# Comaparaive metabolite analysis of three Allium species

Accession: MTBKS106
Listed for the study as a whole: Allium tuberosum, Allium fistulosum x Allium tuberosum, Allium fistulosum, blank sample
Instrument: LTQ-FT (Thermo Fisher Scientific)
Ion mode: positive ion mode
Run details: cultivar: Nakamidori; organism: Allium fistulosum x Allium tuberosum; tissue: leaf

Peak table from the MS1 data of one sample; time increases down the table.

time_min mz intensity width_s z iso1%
5.89 1362.269 2.9e4 15 - -
5.89 553.932 2.7e4 18 - -
5.89 811.456 2.6e4 6 - -
5.89 579.271 2.3e4 7 - -
5.89 269.948 2.2e4 6 - -
5.89 811.888 2.1e4 23 - -
5.89 829.374 2.0e4 22 2 71
5.89 553.254 2.0e4 6 - -
5.89 1185.654 1.9e4 26 - -
5.89 812.922 1.9e4 6 - -
5.89 478.987 1.9e4 18 - -
5.89 818.399 1.8e4 12 - -
5.89 610.245 1.7e4 9 - -
5.89 1119.733 1.7e4 17 - -
5.89 540.605 1.7e4 9 - -
5.89 810.281 1.6e4 10 - -
5.91 309.991 1.6e4 24 - -
6.01 311.001 5.7e4 11 - -
6.09 1218.517 1.7e4 12 - -
6.11 609.241 4.4e4 17 - -
6.14 377.042 7.0e4 6 - -
6.14 378.029 4.1e4 9 - -
6.19 487.166 6.0e4 5 - -
6.19 414.045 5.5e4 12 - -
6.19 667.229 3.6e4 5 - -
6.19 204.087 2.7e4 8 - -
6.22 388.094 6.4e4 8 - -
6.22 298.062 5.5e4 12 - -
6.22 594.109 3.4e4 8 - -
6.22 624.083 2.0e4 12 - -
6.22 611.168 1.6e4 16 - -
6.25 478.125 3.9e4 8 - -
6.28 629.249 1.1e5 5 - -
6.28 462.181 8.4e4 9 - -
6.28 413.105 5.9e4 9 - -
6.28 657.244 3.4e4 7 - -
6.31 353.084 5.2e4 9 - -
6.34 249.206 6.6e4 9 - -
6.34 625.091 2.7e4 11 - -
6.34 445.027 2.6e4 15 - -
6.34 607.079 2.1e4 7 - -
6.34 811.914 1.7e4 7 - -
6.37 1189.432 5.7e4 9 - -
6.37 576.098 1.5e4 11 - -
6.40 370.019 3.2e4 7 - -
6.40 221.059 2.2e4 12 - -
6.42 138.055 6.5e4 9 - -
6.45 476.197 1.1e5 7 - -
6.48 364.269 6.1e4 9 - -
6.48 681.578 4.0e4 12 - -
6.51 494.154 1.9e4 18 - -
6.54 1369.466 1.2e5 7 - -
6.54 235.180 1.1e5 12 - -
6.54 490.176 1.0e5 11 - -
6.54 343.123 6.4e4 11 - -
6.54 487.165 5.8e4 5 - -
6.54 505.176 5.1e4 7 - -
6.54 667.228 3.9e4 9 - -
6.54 832.292 3.3e4 11 - -
6.54 702.236 1.7e4 12 - -
6.57 723.195 1.2e5 14 - -
6.57 1225.372 1.2e5 9 2 90
6.57 1044.382 1.1e5 13 1 53
6.57 1080.267 6.5e4 13 - -
6.57 503.208 5.6e4 7 - -
6.57 1065.310 5.2e4 11 - -
6.57 240.052 4.1e4 16 - -
6.57 566.174 3.2e4 7 - -
6.57 360.154 2.3e4 12 - -
6.60 783.216 1.0e5 13 - -
6.60 205.118 1.0e5 5 - -
6.60 547.235 9.1e4 5 - -
6.60 370.083 8.8e4 9 - -
6.60 1125.333 3.3e4 9 - -
6.60 222.097 2.5e4 9 - -
6.60 611.168 2.4e4 17 - -
6.60 609.300 1.6e4 21 - -
6.63 240.052 7.9e4 7 - -
6.63 609.291 5.4e4 9 - -
6.63 162.076 4.7e4 7 - -
6.63 441.100 4.0e4 10 - -
6.63 443.048 3.1e4 7 - -
6.63 981.473 2.8e4 9 - -
6.69 330.139 7.4e4 8 - -
6.69 502.062 5.5e4 5 - -
6.69 351.069 4.2e4 6 - -
6.71 811.417 7.9e4 21 - -
6.71 265.972 4.4e4 9 - -
6.71 480.157 3.5e4 18 - -
6.71 522.203 3.0e4 8 - -
6.71 810.900 3.0e4 11 - -
6.71 406.138 1.9e4 11 - -
6.71 295.102 1.7e4 10 - -
6.74 380.032 1.1e5 23 1 21
6.74 463.130 9.2e4 33 1 28
6.74 242.087 8.0e4 6 - -
6.74 315.093 4.6e4 20 - -
6.74 306.998 3.4e4 6 - -
6.74 195.088 3.2e4 15 - -
6.74 378.039 2.4e4 11 - -
6.74 311.977 2.3e4 9 - -
6.74 241.074 2.3e4 11 - -
6.74 391.284 2.1e4 14 - -
6.74 810.433 2.1e4 16 - -
6.74 1103.700 1.6e4 8 - -
6.77 263.016 6.2e4 8 - -
6.77 537.149 4.9e4 28 - -
6.79 242.087 1.1e5 8 - -
6.79 389.111 6.5e4 109 1 32
6.79 249.206 6.2e4 25 - -
6.79 308.006 5.1e4 11 - -
6.79 382.043 4.4e4 6 - -
6.79 270.118 3.9e4 8 - -
6.79 349.033 3.9e4 11 - -
6.79 540.612 3.2e4 9 3 78
6.79 554.176 2.5e4 13 - -
6.79 1027.380 2.0e4 6 - -
6.79 582.206 1.8e4 11 - -
6.82 1101.696 5.6e4 16 - -
6.82 225.060 2.5e4 9 - -
6.82 294.264 2.4e4 14 - -
6.82 811.919 2.4e4 16 - -
6.82 1118.722 1.9e4 11 - -
6.92 474.163 1.2e5 6 - -
6.94 446.168 1.1e5 6 - -
6.99 239.112 6.2e4 7 - -
7.01 363.996 1.0e5 15 - -
7.04 249.206 5.2e4 8 - -
7.04 275.980 5.0e4 18 - -
7.07 321.961 5.5e4 20 - -
7.07 378.026 2.1e4 38 - -
7.10 382.080 3.4e4 11 - -
7.13 235.180 1.2e5 15 - -
7.13 537.149 5.7e4 192 - -
7.15 649.217 8.8e4 16 - -
7.15 237.060 8.2e4 10 - -
7.18 249.206 6.4e4 11 - -
7.18 666.243 3.6e4 11 - -
7.18 222.061 3.4e4 16 - -
7.18 224.011 3.1e4 8 - -
7.21 315.093 4.1e4 73 - -
7.21 376.029 2.0e4 33 - -
7.23 582.205 1.9e4 6 - -
7.26 463.130 9.5e4 173 - -
7.31 249.206 5.5e4 31 - -
7.31 224.011 3.5e4 13 - -
7.31 508.187 2.9e4 16 - -
7.34 539.619 2.4e4 19 - -
7.34 582.206 1.9e4 24 - -
7.37 235.181 1.1e5 11 - -
7.37 294.264 2.6e4 26 - -
7.40 324.207 1.8e4 16 - -
7.42 359.747 1.9e4 10 - -
7.45 266.232 3.1e4 15 - -
7.48 611.286 2.7e4 39 - -
7.48 224.012 2.6e4 8 - -
7.48 610.211 2.0e4 18 - -
7.48 381.035 2.0e4 66 - -
7.48 198.185 1.9e4 19 - -
7.51 609.290 4.7e4 21 - -
7.51 271.001 4.2e4 16 - -
7.51 811.916 4.1e4 10 - -
7.51 438.069 3.7e4 10 - -
7.51 810.374 2.9e4 27 2 113
7.53 397.042 5.0e4 10 - -
7.53 739.157 4.1e4 10 - -
7.53 605.137 3.9e4 6 - -
7.53 1118.720 2.9e4 20 1 59
7.53 266.232 2.9e4 44 - -
7.53 178.053 2.5e4 6 - -
7.53 236.184 2.3e4 38 - -
7.53 612.207 1.8e4 10 - -
7.56 406.138 2.6e4 66 - -
7.58 379.967 4.5e4 10 - -
7.58 454.040 2.7e4 15 - -
7.61 178.053 2.8e4 12 - -
7.61 150.058 2.1e4 8 - -
7.64 230.990 6.5e4 7 - -
7.64 892.015 2.1e4 13 - -
7.64 482.153 1.6e4 20 - -
7.67 646.067 1.1e5 45 - -
7.67 906.428 5.4e4 48 - -
7.69 210.061 1.0e5 8 - -
7.69 554.175 2.6e4 38 - -
7.69 418.155 2.5e4 7 - -
7.69 535.948 2.4e4 8 - -
7.72 480.157 4.2e4 189 - -
7.72 647.026 3.4e4 18 - -
7.72 536.958 3.1e4 25 - -
7.72 1066.965 2.8e4 18 1 101
7.75 630.000 8.4e4 28 - -
7.75 230.990 6.4e4 7 - -
7.75 437.983 2.8e4 23 - -
7.75 1002.943 2.2e4 21 - -
7.78 402.088 5.5e4 26 - -
7.78 708.095 3.5e4 20 - -
7.78 535.950 2.5e4 11 - -
7.78 516.068 2.4e4 28 - -
7.78 647.087 2.3e4 34 - -
7.78 727.976 2.3e4 23 - -
